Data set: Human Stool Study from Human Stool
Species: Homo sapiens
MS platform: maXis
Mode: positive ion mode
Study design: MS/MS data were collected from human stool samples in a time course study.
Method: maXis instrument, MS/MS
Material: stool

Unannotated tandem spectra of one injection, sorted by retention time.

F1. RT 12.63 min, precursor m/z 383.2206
61.071; 105 | 95.081; 113 | 97.103; 168 | 107.088; 145 | 109.096; 154 | 139.110; 127 | 142.123; 154 | 146.992; 109 | 149.128; 223 | 167.159; 103 |
170.988; 158 | 174.984; 154 | 185.002; 112 | 186.042; 102 | 190.996; 157 | 191.175; 137 | 237.132; 110 | 282.285; 145 | 283.301; 130 | 338.333; 345 |
339.333; 124 | 383.221; 999

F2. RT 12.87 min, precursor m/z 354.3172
96.076; 151 | 97.065; 182 | 98.986; 184 | 113.076; 290 | 114.959; 184 | 115.963; 298 | 124.084; 189 | 125.000; 230 | 141.930; 161 | 151.037; 169 |
163.985; 166 | 181.062; 265 | 183.987; 172 | 184.073; 999 | 229.086; 161 | 264.064; 177 | 264.266; 507 | 265.273; 217 | 273.113; 187 | 274.021; 161 |
310.811; 227 | 331.194; 156

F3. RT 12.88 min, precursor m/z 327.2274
109.102; 91 | 115.963; 218 | 140.987; 88 | 163.153; 90 | 172.918; 85 | 192.870; 150 | 195.038; 81 | 202.866; 110 | 204.859; 82 | 210.207; 81 |
212.874; 123 | 216.878; 82 | 220.868; 122 | 233.897; 160 | 235.896; 98 | 251.905; 81 | 253.901; 109 | 261.895; 113 | 287.236; 82 | 312.288; 84 |
325.208; 86 | 327.226; 999

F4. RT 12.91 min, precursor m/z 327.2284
93.066; 101 | 115.963; 128 | 126.959; 106 | 144.143; 94 | 161.128; 94 | 164.158; 90 | 173.093; 106 | 178.966; 93 | 191.061; 91 | 192.871; 170 |
210.883; 160 | 215.886; 218 | 228.894; 139 | 233.898; 368 | 235.889; 99 | 243.107; 96 | 243.884; 160 | 244.886; 91 | 261.887; 216 | 263.891; 120 |
325.213; 133 | 327.227; 999

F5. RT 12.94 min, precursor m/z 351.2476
60.010; 114 | 98.989; 143 | 105.070; 104 | 115.059; 116 | 124.086; 125 | 125.001; 391 | 126.968; 114 | 154.087; 125 | 184.073; 999 | 185.010; 106 |
185.067; 178 | 191.001; 111 | 201.158; 108 | 208.189; 125 | 221.068; 102 | 249.088; 104 | 256.261; 232 | 264.266; 994 | 265.271; 210 | 304.252; 104 |
333.153; 102 | 349.135; 116

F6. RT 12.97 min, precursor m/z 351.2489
109.085; 85 | 124.999; 428 | 132.987; 92 | 142.157; 91 | 156.087; 87 | 174.986; 85 | 176.982; 87 | 184.073; 999 | 204.156; 109 | 211.035; 88 |
217.849; 85 | 226.046; 92 | 233.901; 95 | 240.766; 95 | 249.106; 95 | 253.869; 106 | 256.262; 82 | 264.266; 428 | 265.271; 221 | 282.111; 82 |
287.175; 89 | 349.272; 91

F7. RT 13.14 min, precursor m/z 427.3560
94.080; 135 | 98.961; 106 | 109.103; 106 | 125.054; 103 | 135.120; 104 | 138.106; 104 | 145.107; 112 | 160.018; 122 | 160.083; 149 | 165.090; 999 |
168.070; 104 | 175.002; 140 | 175.900; 107 | 176.996; 107 | 190.096; 104 | 205.123; 322 | 209.021; 115 | 213.055; 109 | 324.326; 128 | 343.239; 125 |
425.337; 168 | 425.435; 106

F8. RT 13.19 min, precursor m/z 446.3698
123.101; 82 | 136.040; 97 | 137.098; 118 | 149.096; 262 | 152.033; 77 | 152.114; 76 | 159.081; 86 | 164.082; 187 | 165.091; 999 | 166.093; 376 |
177.094; 150 | 189.123; 156 | 191.103; 168 | 203.105; 150 | 205.120; 241 | 245.156; 78 | 306.077; 79 | 427.348; 151 | 428.361; 75 | 429.367; 79 |
430.145; 84 | 443.323; 74

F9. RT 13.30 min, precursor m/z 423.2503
116.968; 415 | 158.994; 428 | 167.035; 290 | 170.994; 999 | 173.010; 831 | 174.991; 592 | 176.987; 426 | 181.052; 365 | 184.984; 371 | 185.011; 746 |
189.003; 563 | 191.019; 344 | 193.047; 353 | 198.999; 462 | 199.023; 308 | 203.024; 418 | 229.075; 312 | 231.058; 241 | 257.101; 342 | 341.196; 314 |
359.205; 278 | 377.218; 296

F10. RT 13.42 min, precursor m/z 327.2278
107.050; 69 | 116.102; 74 | 121.115; 77 | 137.122; 73 | 151.069; 73 | 151.196; 81 | 189.813; 72 | 190.216; 78 | 205.092; 69 | 210.884; 93 |
231.899; 72 | 233.894; 92 | 240.883; 79 | 244.888; 95 | 245.883; 113 | 261.891; 74 | 284.296; 186 | 285.277; 106 | 285.313; 104 | 305.292; 70 |
325.210; 203 | 327.229; 999

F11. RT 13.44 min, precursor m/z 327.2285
103.091; 79 | 109.098; 85 | 121.066; 81 | 158.072; 96 | 182.069; 78 | 204.082; 90 | 207.066; 77 | 210.886; 97 | 215.889; 144 | 228.888; 83 |
231.179; 79 | 233.898; 109 | 238.876; 108 | 256.260; 112 | 256.882; 83 | 261.902; 112 | 270.292; 78 | 279.906; 80 | 284.292; 153 | 285.287; 148 |
325.204; 105 | 327.225; 999

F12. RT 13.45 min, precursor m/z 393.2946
112.085; 27 | 126.968; 28 | 126.999; 28 | 131.002; 27 | 145.123; 25 | 148.079; 30 | 149.022; 999 | 150.026; 139 | 151.034; 47 | 163.148; 28 |
164.086; 35 | 166.997; 27 | 167.032; 51 | 174.002; 25 | 186.992; 26 | 201.007; 25 | 209.079; 33 | 216.072; 31 | 243.057; 30 | 303.219; 30 |
315.168; 27 | 393.296; 111

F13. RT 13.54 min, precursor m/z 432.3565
114.112; 258 | 130.092; 258 | 149.022; 623 | 149.065; 235 | 161.061; 239 | 163.111; 255 | 164.087; 479 | 189.088; 452 | 191.104; 999 | 192.085; 243 |
205.118; 387 | 229.002; 247 | 291.063; 258 | 311.060; 235 | 333.314; 255 | 334.767; 243 | 336.136; 243 | 387.217; 235 | 414.341; 239 | 415.145; 304 |
416.192; 277 | 430.387; 243

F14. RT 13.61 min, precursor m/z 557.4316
101.074; 51 | 107.058; 59 | 120.022; 58 | 135.019; 55 | 183.117; 58 | 190.904; 54 | 205.052; 67 | 227.066; 55 | 233.193; 71 | 252.265; 112 |
291.103; 63 | 367.133; 55 | 378.977; 59 | 390.274; 55 | 441.283; 53 | 487.519; 54 | 500.735; 71 | 537.149; 53 | 538.274; 56 | 555.370; 105 |
555.413; 56 | 557.436; 999

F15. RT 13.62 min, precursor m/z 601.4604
108.048; 108 | 152.041; 115 | 173.200; 112 | 180.109; 106 | 186.017; 106 | 206.083; 121 | 212.195; 113 | 230.243; 104 | 235.073; 101 | 294.203; 115 |
310.027; 101 | 334.254; 124 | 343.228; 126 | 400.133; 110 | 449.021; 103 | 460.171; 121 | 512.655; 103 | 522.331; 108 | 542.280; 113 | 595.736; 104 |
599.440; 212 | 601.462; 999

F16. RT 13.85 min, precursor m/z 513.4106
92.110; 102 | 178.993; 104 | 190.906; 94 | 200.973; 91 | 204.119; 94 | 205.026; 88 | 221.980; 99 | 228.224; 96 | 256.101; 118 | 263.237; 101 |
264.273; 102 | 272.073; 97 | 283.267; 90 | 318.788; 184 | 345.209; 96 | 355.249; 147 | 361.790; 90 | 469.131; 105 | 507.312; 109 | 511.265; 107 |
511.408; 112 | 513.408; 999

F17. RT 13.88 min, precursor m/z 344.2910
109.106; 113 | 116.973; 94 | 119.087; 92 | 145.068; 97 | 146.025; 94 | 171.122; 94 | 185.005; 107 | 193.113; 85 | 197.031; 89 | 201.125; 110 |
212.139; 92 | 244.174; 120 | 245.197; 110 | 261.068; 94 | 269.055; 87 | 275.150; 117 | 285.219; 92 | 298.066; 84 | 299.162; 94 | 318.796; 120 |
329.271; 164 | 344.292; 999

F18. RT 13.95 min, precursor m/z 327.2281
115.962; 111 | 115.986; 111 | 116.969; 144 | 125.065; 108 | 126.964; 137 | 202.866; 250 | 210.017; 116 | 215.889; 157 | 220.870; 147 | 223.106; 121 |
230.868; 121 | 233.896; 159 | 234.899; 205 | 235.897; 130 | 243.880; 163 | 247.278; 108 | 247.885; 152 | 251.913; 118 | 263.899; 128 | 325.211; 304 |
325.320; 121 | 327.228; 999

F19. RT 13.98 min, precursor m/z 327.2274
109.100; 102 | 115.962; 135 | 116.973; 99 | 163.143; 99 | 165.111; 112 | 202.862; 126 | 215.885; 141 | 221.871; 136 | 222.867; 131 | 228.892; 129 |
230.008; 126 | 230.204; 115 | 230.861; 125 | 233.895; 126 | 235.891; 139 | 236.900; 107 | 267.070; 123 | 289.203; 107 | 309.023; 100 | 311.176; 103 |
325.212; 271 | 327.227; 999

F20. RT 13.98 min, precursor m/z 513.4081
91.047; 144 | 139.988; 175 | 141.069; 165 | 176.961; 162 | 184.203; 186 | 184.894; 162 | 225.016; 146 | 233.079; 141 | 249.204; 175 | 251.100; 149 |
255.005; 188 | 259.218; 238 | 262.097; 157 | 280.868; 139 | 282.285; 175 | 285.148; 149 | 336.836; 157 | 373.264; 175 | 450.058; 204 | 451.308; 173 |
461.212; 178 | 513.410; 999

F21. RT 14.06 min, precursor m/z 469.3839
132.044; 92 | 177.146; 93 | 187.005; 101 | 193.119; 125 | 193.160; 134 | 196.139; 97 | 197.064; 97 | 214.257; 110 | 217.087; 106 | 217.122; 119 |
221.198; 97 | 240.107; 110 | 254.031; 93 | 262.116; 95 | 273.169; 115 | 289.125; 101 | 291.086; 101 | 311.126; 103 | 339.288; 101 | 451.395; 108 |
466.548; 160 | 469.384; 999

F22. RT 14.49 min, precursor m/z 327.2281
115.963; 213 | 133.053; 151 | 136.125; 138 | 158.960; 140 | 169.058; 140 | 184.983; 220 | 202.869; 190 | 210.881; 202 | 212.873; 273 | 215.884; 172 |
217.884; 142 | 221.872; 134 | 222.850; 134 | 235.894; 254 | 238.876; 144 | 243.882; 215 | 243.913; 142 | 249.163; 138 | 251.910; 196 | 256.888; 136 |
325.207; 319 | 327.228; 999

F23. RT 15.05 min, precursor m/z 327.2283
107.079; 135 | 116.969; 146 | 165.076; 133 | 167.895; 129 | 194.866; 122 | 210.881; 162 | 215.889; 137 | 220.867; 179 | 225.130; 122 | 230.868; 175 |
233.899; 198 | 237.889; 122 | 238.875; 196 | 242.077; 120 | 245.878; 129 | 261.889; 124 | 262.719; 127 | 279.909; 133 | 284.323; 141 | 325.167; 154 |
325.206; 264 | 327.227; 999

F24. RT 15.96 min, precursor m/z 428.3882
115.961; 110 | 120.000; 102 | 145.016; 106 | 155.004; 119 | 170.992; 95 | 176.983; 184 | 185.016; 140 | 185.988; 131 | 199.034; 131 | 202.983; 133 |
205.183; 119 | 257.137; 99 | 269.138; 95 | 281.986; 114 | 293.112; 205 | 293.221; 116 | 340.257; 108 | 357.216; 148 | 385.133; 114 | 411.882; 121 |
426.356; 258 | 428.386; 999

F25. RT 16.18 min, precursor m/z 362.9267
90.978; 158 | 90.992; 106 | 96.090; 109 | 103.128; 103 | 119.083; 82 | 120.090; 113 | 124.089; 118 | 151.168; 96 | 158.964; 999 | 162.016; 88 |
167.991; 77 | 179.971; 85 | 197.102; 77 | 212.103; 91 | 225.125; 78 | 226.951; 330 | 265.145; 88 | 268.063; 95 | 273.141; 96 | 275.274; 91 |
298.212; 98 | 360.338; 104

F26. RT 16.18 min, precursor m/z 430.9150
74.954; 55 | 89.958; 64 | 90.976; 99 | 158.964; 999 | 159.967; 84 | 160.975; 66 | 166.923; 58 | 184.889; 127 | 191.106; 66 | 207.099; 62 |
226.951; 594 | 227.957; 62 | 252.875; 65 | 268.072; 64 | 282.958; 56 | 294.939; 57 | 323.285; 59 | 332.289; 59 | 369.225; 62 | 375.350; 59 |
429.313; 77 | 429.401; 63

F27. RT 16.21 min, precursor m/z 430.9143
90.977; 139 | 119.085; 55 | 147.073; 50 | 158.964; 999 | 163.004; 39 | 175.911; 41 | 177.023; 38 | 181.877; 54 | 184.891; 37 | 188.908; 49 |
226.950; 541 | 229.009; 44 | 229.964; 45 | 250.047; 47 | 255.860; 47 | 262.140; 39 | 288.100; 39 | 296.053; 41 | 309.087; 46 | 310.074; 42 |
310.105; 56 | 383.282; 39

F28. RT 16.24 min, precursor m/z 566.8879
60.920; 78 | 102.077; 70 | 125.105; 82 | 144.072; 75 | 158.963; 568 | 176.051; 83 | 177.113; 72 | 184.890; 104 | 191.147; 79 | 196.218; 73 |
199.955; 93 | 223.918; 70 | 226.951; 999 | 227.958; 112 | 233.128; 84 | 250.871; 79 | 311.297; 197 | 323.095; 71 | 362.934; 110 | 365.202; 73 |
374.226; 82 | 543.662; 72

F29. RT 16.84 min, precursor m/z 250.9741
97.950; 97 | 99.005; 101 | 99.086; 87 | 113.963; 234 | 114.961; 87 | 114.978; 88 | 115.960; 999 | 133.969; 504 | 143.072; 90 | 150.938; 90 |
152.944; 102 | 155.974; 87 | 164.003; 90 | 167.916; 129 | 168.932; 97 | 174.993; 90 | 180.918; 88 | 190.930; 88 | 192.918; 90 | 193.974; 90 |
199.924; 102 | 225.858; 100

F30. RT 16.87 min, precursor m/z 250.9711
97.970; 70 | 97.991; 127 | 113.966; 199 | 115.960; 999 | 116.960; 133 | 133.969; 156 | 133.995; 56 | 137.976; 62 | 147.085; 65 | 152.949; 64 |
156.985; 54 | 174.002; 71 | 182.921; 54 | 185.928; 85 | 188.955; 54 | 190.925; 60 | 197.858; 54 | 201.928; 54 | 206.917; 56 | 222.916; 54 |
224.927; 83 | 232.933; 80
